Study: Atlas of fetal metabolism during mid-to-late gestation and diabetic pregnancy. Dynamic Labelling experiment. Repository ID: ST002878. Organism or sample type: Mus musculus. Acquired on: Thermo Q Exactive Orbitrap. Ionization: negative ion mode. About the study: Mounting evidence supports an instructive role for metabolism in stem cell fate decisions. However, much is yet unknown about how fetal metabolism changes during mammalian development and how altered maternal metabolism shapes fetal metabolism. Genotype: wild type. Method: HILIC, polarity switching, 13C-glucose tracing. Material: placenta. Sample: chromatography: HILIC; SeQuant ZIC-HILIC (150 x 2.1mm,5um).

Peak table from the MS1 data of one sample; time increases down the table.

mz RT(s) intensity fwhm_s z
207.138 16 8.6e3 33 -
898.702 22 1.0e4 23 -
96.983 22 1.0e4 27 -
279.232 22 9.1e3 20 -
122.031 26 1.1e4 67 -
113.023 26 7.8e3 16 -
135.080 26 7.7e3 23 -
191.106 29 1.2e4 70 -
166.062 29 1.1e4 70 -
131.070 29 9.9e3 70 -
103.039 35 9.8e3 74 -
241.143 39 8.3e3 33 -
484.848 39 8.2e3 13 -
142.922 42 9.3e3 57 -
136.947 46 9.8e3 57 -
163.039 49 9.5e3 50 -
95.024 49 9.0e3 44 -
133.922 49 8.0e3 17 -
140.984 49 6.9e3 34 -
714.751 52 1.5e4 44 -
235.180 52 9.1e3 50 -
248.972 52 8.2e3 50 -
906.684 56 9.7e3 40 -
237.090 56 8.3e3 60 -
279.232 56 7.6e3 20 -
747.738 59 1.6e4 50 -
800.720 59 1.6e4 50 -
264.159 59 9.9e3 30 -
695.755 59 9.2e3 30 -
138.055 59 8.6e3 57 -
354.858 63 3.3e4 47 -
816.708 63 1.8e4 44 -
158.943 63 1.5e4 40 -
229.918 63 1.3e4 37 -
820.715 63 1.2e4 47 -
140.932 63 1.2e4 44 -
873.701 63 9.1e3 37 -
124.050 63 9.0e3 67 -
335.882 66 2.5e4 47 -
776.717 66 1.8e4 44 -
767.732 66 1.3e4 43 -
191.922 66 1.2e4 37 -
125.899 66 1.0e4 57 -
394.850 69 2.6e4 47 -
74.960 69 2.4e4 44 -
710.745 69 1.9e4 44 -
694.756 69 1.9e4 57 -
220.917 69 1.8e4 44 -
608.787 69 1.3e4 47 -
297.887 69 1.2e4 40 -
127.039 69 1.1e4 44 -
107.043 69 1.1e4 63 -
304.855 69 1.1e4 23 -
403.851 69 8.7e3 20 -
181.086 69 7.6e3 27 -
392.853 72 8.8e4 53 -
248.894 72 6.9e4 47 -
458.825 72 6.1e4 50 -
182.922 72 4.1e4 50 -
118.950 72 2.8e4 44 -
248.053 72 2.7e4 40 -
401.854 72 2.3e4 44 -
604.781 72 1.5e4 44 -
555.804 72 1.2e4 27 -
715.751 72 7.8e3 33 -
180.925 76 1.1e5 56 -
352.861 76 1.0e5 60 -
288.887 76 4.2e4 44 -
196.064 76 3.3e4 40 -
189.925 76 3.1e4 47 -
224.012 76 2.2e4 37 -
460.822 76 2.1e4 44 -
227.056 76 1.4e4 40 -
238.884 76 1.3e4 34 -
329.976 76 1.1e4 33 -
189.076 76 1.1e4 37 -
198.891 76 1.1e4 17 -
344.848 76 1.1e4 23 -
82.040 76 1.1e4 63 -
120.947 76 1.1e4 37 -
99.956 76 9.9e3 27 -
410.819 76 9.7e3 23 -
566.786 76 9.6e3 33 -
475.932 76 9.5e3 23 -
229.071 76 7.5e3 23 -
286.890 79 1.2e5 53 -
246.056 79 8.0e4 43 -
498.817 79 3.3e4 44 -
564.788 79 2.8e4 40 -
92.927 79 2.7e4 37 -
83.961 79 2.7e4 44 -
94.924 79 1.9e4 37 -
670.753 79 1.4e4 44 -
417.178 79 1.4e4 37 -
369.968 79 1.2e4 30 -
384.892 79 1.2e4 70 -
435.939 79 9.7e3 27 -
882.681 79 9.6e3 17 -
295.890 82 4.1e4 50 -
812.539 96 1.4e5 13 -
